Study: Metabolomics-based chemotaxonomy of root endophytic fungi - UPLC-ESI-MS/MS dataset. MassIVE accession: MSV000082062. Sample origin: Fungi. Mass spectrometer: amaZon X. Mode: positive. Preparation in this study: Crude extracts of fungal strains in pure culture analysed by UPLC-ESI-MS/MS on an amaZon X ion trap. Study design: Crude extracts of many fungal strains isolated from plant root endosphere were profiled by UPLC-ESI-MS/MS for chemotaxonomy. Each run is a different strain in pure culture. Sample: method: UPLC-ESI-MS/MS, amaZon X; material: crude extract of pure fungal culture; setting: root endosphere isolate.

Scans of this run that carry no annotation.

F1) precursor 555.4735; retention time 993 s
528.315 = 100.00, 371.106 = 63.13, 511.183 = 37.30, 539.233 = 25.32, 537.212 = 23.39, 400.991 = 22.99, 497.378 = 22.71, 405.084 = 20.12, 283.084 = 20.09, 328.087 = 19.81, 468.209 = 17.05, 509.295 = 16.70, 458.147 = 16.48, 486.209 = 15.56, 342.272 = 15.43, 455.224 = 14.71, 492.233 = 13.89, 469.053 = 12.88, 472.560 = 12.79, 541.147 = 12.78, 337.211 = 12.49, 449.467 = 12.12, 439.491 = 11.80, 170.053 = 10.69, 493.117 = 10.27, 529.200 = 10.19, 467.178 = 9.77, 308.678 = 9.23

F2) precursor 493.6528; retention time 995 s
381.221 = 100.00, 269.060 = 30.54, 382.245 = 27.98, 453.139 = 17.41, 475.235 = 17.36, 474.509 = 16.82, 406.322 = 15.26, 443.459 = 14.97, 423.709 = 14.84, 449.253 = 14.69, 193.928 = 12.90, 407.116 = 12.63, 287.116 = 12.50, 349.678 = 12.07, 425.179 = 12.01, 346.147 = 11.61, 413.334 = 11.45, 450.272 = 11.36, 270.203 = 11.27, 436.366 = 10.99, 383.178 = 10.88, 477.219 = 10.60, 461.441 = 10.36, 224.126 = 10.26, 438.334 = 10.04, 477.436 = 10.03, 284.338 = 9.52, 371.147 = 9.12

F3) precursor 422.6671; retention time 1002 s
336.262 = 100.00, 337.270 = 28.25, 134.077 = 23.63, 322.260 = 9.70, 148.072 = 9.70, 195.095 = 6.98, 338.220 = 6.04, 350.199 = 5.82, 296.253 = 4.23, 377.255 = 3.92, 323.309 = 3.19, 176.125 = 2.41, 352.272 = 2.38, 378.187 = 2.02, 362.209 = 1.73, 366.298 = 1.69, 386.992 = 1.66, 402.763 = 1.64, 251.030 = 1.64, 279.147 = 1.57, 407.323 = 1.49, 195.971 = 1.44, 149.074 = 1.43, 351.297 = 1.36, 365.305 = 1.33, 297.135 = 1.27, 364.400 = 1.24, 239.198 = 1.12

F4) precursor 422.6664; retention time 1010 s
336.251 = 100.00, 337.242 = 25.98, 350.264 = 11.64, 148.098 = 10.81, 351.269 = 10.24, 134.092 = 9.21, 322.237 = 8.14, 195.111 = 4.61, 378.212 = 3.19, 296.120 = 3.09, 377.233 = 2.91, 162.135 = 2.77, 323.176 = 2.54, 404.365 = 2.29, 338.215 = 2.16, 120.113 = 1.59, 324.161 = 1.41, 365.197 = 1.27, 297.226 = 1.19, 117.022 = 1.01

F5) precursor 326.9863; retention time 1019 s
199.014 = 100.00, 231.051 = 95.75, 230.016 = 42.75, 295.018 = 37.40, 187.191 = 36.94, 190.998 = 30.69, 229.087 = 27.20, 313.158 = 23.58, 131.024 = 23.57, 246.100 = 12.46, 159.204 = 10.49, 213.063 = 10.42, 283.155 = 10.34, 310.205 = 10.03, 191.100 = 9.45, 184.168 = 8.48, 200.037 = 7.86, 245.053 = 7.48, 155.022 = 6.80, 314.022 = 6.62, 266.022 = 6.40, 232.067 = 6.31, 271.147 = 5.90, 284.271 = 5.89, 111.021 = 5.80, 152.972 = 5.68, 126.084 = 5.30, 173.116 = 5.10

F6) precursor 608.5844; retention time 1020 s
355.043 = 100.00, 547.527 = 75.78, 524.328 = 65.23, 228.147 = 59.91, 327.141 = 58.15, 529.491 = 52.00, 591.368 = 51.22, 268.908 = 48.14, 505.182 = 45.68, 438.152 = 42.99, 550.053 = 38.55, 573.553 = 36.50, 492.397 = 33.74, 360.991 = 30.79, 560.835 = 30.18, 507.616 = 29.88, 451.303 = 27.91, 552.121 = 26.42, 429.240 = 25.95, 240.084 = 25.46, 544.366 = 24.41, 344.303 = 24.26, 597.493 = 24.02, 495.084 = 22.36, 563.239 = 21.94, 487.272 = 21.02, 284.928 = 20.90, 328.107 = 20.45

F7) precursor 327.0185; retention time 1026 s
186.234 = 100.00, 231.028 = 30.00, 199.007 = 16.74, 230.063 = 15.69, 295.132 = 9.06, 131.082 = 7.79, 246.031 = 4.86, 191.131 = 3.43, 299.147 = 2.80, 296.211 = 2.49, 158.976 = 2.31, 209.959 = 2.28, 137.019 = 2.27, 267.113 = 2.22, 286.179 = 2.20, 280.272 = 2.09, 319.147 = 2.08, 310.269 = 1.96, 313.098 = 1.95, 171.145 = 1.89, 184.072 = 1.70, 308.303 = 1.67, 278.022 = 1.66, 229.092 = 1.65, 300.210 = 1.57, 232.039 = 1.52, 268.977 = 1.51, 312.742 = 1.42

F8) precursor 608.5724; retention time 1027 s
355.036 = 100.00, 589.457 = 54.54, 563.354 = 52.05, 590.257 = 50.93, 308.209 = 45.56, 495.272 = 44.58, 538.174 = 42.50, 427.272 = 42.07, 591.420 = 41.65, 463.327 = 38.84, 495.559 = 37.45, 545.272 = 37.30, 284.855 = 35.03, 601.709 = 34.25, 327.098 = 30.22, 519.343 = 30.05, 459.776 = 28.32, 552.243 = 28.10, 275.116 = 25.42, 256.178 = 24.02, 478.178 = 23.99, 462.116 = 23.90, 392.084 = 23.79, 546.085 = 23.27, 551.226 = 22.36, 527.209 = 21.86, 351.053 = 20.97, 360.178 = 19.09

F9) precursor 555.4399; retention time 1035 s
327.151 = 100.00, 371.118 = 50.63, 537.309 = 31.84, 291.103 = 23.60, 511.260 = 20.45, 486.697 = 19.69, 538.164 = 18.08, 539.327 = 17.75, 521.022 = 15.76, 536.530 = 15.08, 453.365 = 14.98, 508.435 = 14.59, 404.967 = 14.42, 311.125 = 14.18, 519.381 = 13.66, 373.178 = 13.64, 309.035 = 12.65, 467.334 = 12.59, 529.115 = 12.52, 286.083 = 12.26, 524.956 = 11.98, 454.241 = 11.94, 400.178 = 11.64, 328.225 = 11.23, 511.043 = 11.23, 401.084 = 11.19, 489.114 = 11.18, 265.147 = 10.40

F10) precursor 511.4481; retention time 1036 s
283.160 = 100.00, 493.181 = 35.28, 494.427 = 35.25, 327.153 = 34.59, 467.241 = 33.45, 495.297 = 27.76, 482.428 = 20.52, 425.304 = 19.43, 284.096 = 16.91, 442.706 = 13.65, 431.742 = 13.59, 388.022 = 11.44, 449.160 = 11.15, 480.460 = 10.89, 495.538 = 10.44, 451.303 = 10.28, 438.247 = 9.75, 369.275 = 9.50, 410.272 = 8.94, 221.897 = 8.84, 377.330 = 8.75, 252.303 = 8.73, 470.072 = 8.72, 453.128 = 8.58, 509.452 = 8.48, 443.115 = 7.95, 393.742 = 7.44, 289.272 = 7.41

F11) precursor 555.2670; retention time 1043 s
301.194 = 100.00, 371.097 = 93.70, 307.834 = 72.02, 359.085 = 70.85, 340.772 = 69.87, 177.066 = 69.34, 537.425 = 63.48, 467.133 = 62.45, 463.834 = 61.18, 327.164 = 59.81, 539.149 = 55.37, 423.178 = 53.47, 535.416 = 51.42, 512.274 = 45.95, 361.178 = 42.70, 508.209 = 41.28, 521.527 = 40.14, 474.335 = 39.48, 328.366 = 38.35, 509.272 = 38.33, 449.084 = 36.74, 205.018 = 36.69, 485.553 = 36.55, 511.336 = 34.13, 515.065 = 33.79, 488.869 = 30.66, 469.335 = 30.08, 483.489 = 30.00

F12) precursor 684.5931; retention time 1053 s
429.018 = 100.00, 430.019 = 30.64, 355.043 = 26.42, 431.015 = 11.71, 358.962 = 7.42, 268.947 = 6.46, 359.936 = 5.22, 357.084 = 5.19, 375.108 = 5.11, 356.021 = 4.66, 640.243 = 3.41, 270.919 = 3.35, 599.270 = 3.27, 374.154 = 3.11, 364.337 = 3.08, 342.981 = 2.88, 284.953 = 2.58, 365.271 = 2.47, 393.377 = 2.45, 324.921 = 2.42, 377.088 = 2.13, 361.434 = 2.09, 361.176 = 2.02, 449.141 = 2.02, 392.915 = 1.91, 446.137 = 1.83, 375.746 = 1.70, 600.741 = 1.67
